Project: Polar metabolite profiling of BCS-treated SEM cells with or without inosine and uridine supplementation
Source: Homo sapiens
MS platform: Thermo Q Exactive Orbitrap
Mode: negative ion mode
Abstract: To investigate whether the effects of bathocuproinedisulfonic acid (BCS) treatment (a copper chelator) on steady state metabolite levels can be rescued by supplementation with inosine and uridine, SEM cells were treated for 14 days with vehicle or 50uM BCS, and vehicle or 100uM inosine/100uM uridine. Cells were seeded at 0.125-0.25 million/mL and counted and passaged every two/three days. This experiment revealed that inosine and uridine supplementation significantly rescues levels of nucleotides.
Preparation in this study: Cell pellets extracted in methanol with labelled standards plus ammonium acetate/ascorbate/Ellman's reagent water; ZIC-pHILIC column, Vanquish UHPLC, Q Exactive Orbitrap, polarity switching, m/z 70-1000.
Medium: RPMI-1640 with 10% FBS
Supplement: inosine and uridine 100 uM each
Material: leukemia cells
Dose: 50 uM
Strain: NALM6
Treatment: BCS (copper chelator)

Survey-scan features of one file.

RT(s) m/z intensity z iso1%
575 311.982 9.4e4 - -
576 201.005 1.6e6 1 9
576 88.988 8.0e5 - -
576 469.061 2.1e5 - -
576 362.993 2.0e5 - -
576 175.089 1.6e5 - -
576 223.025 1.5e5 - -
576 108.005 1.5e5 - -
576 319.048 1.0e5 - -
577 78.959 1.8e6 - -
577 83.014 1.2e6 - -
577 103.004 1.1e6 - -
577 194.947 6.4e5 - -
577 176.937 6.0e5 - -
577 185.010 3.0e5 - -
577 453.993 1.9e5 - -
577 292.923 1.2e5 - -
577 193.009 9.0e4 - -
578 333.059 1.4e6 1 11
578 451.051 2.2e5 - -
578 356.999 1.7e5 - -
578 334.046 1.3e5 - -
578 330.953 1.2e5 - -
578 205.036 1.2e5 - -
579 353.053 1.7e5 - -
579 297.883 1.5e5 - -
579 235.046 1.4e5 - -
579 82.030 7.9e4 - -
580 100.040 8.0e5 - -
580 279.036 2.1e5 - -
580 408.059 2.0e5 - -
580 314.905 1.6e5 - -
580 513.090 1.6e5 - -
580 377.072 1.2e5 - -
580 270.986 1.0e5 - -
580 99.056 9.1e4 - -
580 131.048 7.7e4 - -
580 404.028 7.7e4 - -
581 578.960 7.8e5 1 28
581 407.083 2.8e5 - -
581 291.036 1.9e5 - -
581 154.982 1.8e5 - -
581 216.929 1.7e5 - -
581 369.987 1.6e5 - -
581 549.090 1.0e5 - -
581 161.027 1.0e5 - -
583 492.942 1.1e6 1 16
583 397.964 6.9e5 - -
583 229.987 5.0e5 - -
583 320.062 4.2e5 - -
583 308.981 3.9e5 - -
583 110.992 2.4e5 - -
583 260.992 2.3e5 - -
583 135.058 2.1e5 - -
583 276.987 1.8e5 - -
583 201.022 1.7e5 - -
583 122.992 1.7e5 - -
583 174.965 1.7e5 - -
583 175.036 1.7e5 - -
583 442.073 1.3e5 - -
583 91.022 1.1e5 - -
583 383.064 1.0e5 - -
583 199.026 1.0e5 - -
584 337.041 8.7e5 - -
584 309.046 3.9e5 - -
584 379.021 1.4e5 - -
584 335.976 1.3e5 - -
584 248.973 1.3e5 - -
584 133.006 1.1e5 - -
584 216.020 9.4e4 - -
585 394.031 1.7e6 - -
585 133.010 5.6e5 - -
585 132.974 3.0e5 - -
585 133.023 2.3e5 - -
585 387.042 2.0e5 - -
585 174.948 1.9e5 - -
585 187.026 1.6e5 - -
585 123.010 1.6e5 - -
585 527.069 1.3e5 - -
585 81.046 1.2e5 - -
585 288.975 9.0e4 - -
586 376.021 1.6e6 - -
586 133.020 4.1e5 - -
586 159.012 3.5e5 - -
586 133.056 3.1e5 - -
586 247.027 3.0e5 - -
586 321.027 2.7e5 - -
586 203.001 2.4e5 - -
586 407.063 1.9e5 - -
586 437.074 1.8e5 - -
586 410.987 1.4e5 - -
586 236.988 1.4e5 - -
586 287.041 1.4e5 - -
586 169.009 1.4e5 - -
586 447.059 1.3e5 - -
586 221.031 1.0e5 - -
586 365.018 7.8e4 - -
587 318.015 1.6e6 - -
587 332.031 1.5e6 - -
587 350.042 1.5e6 - -
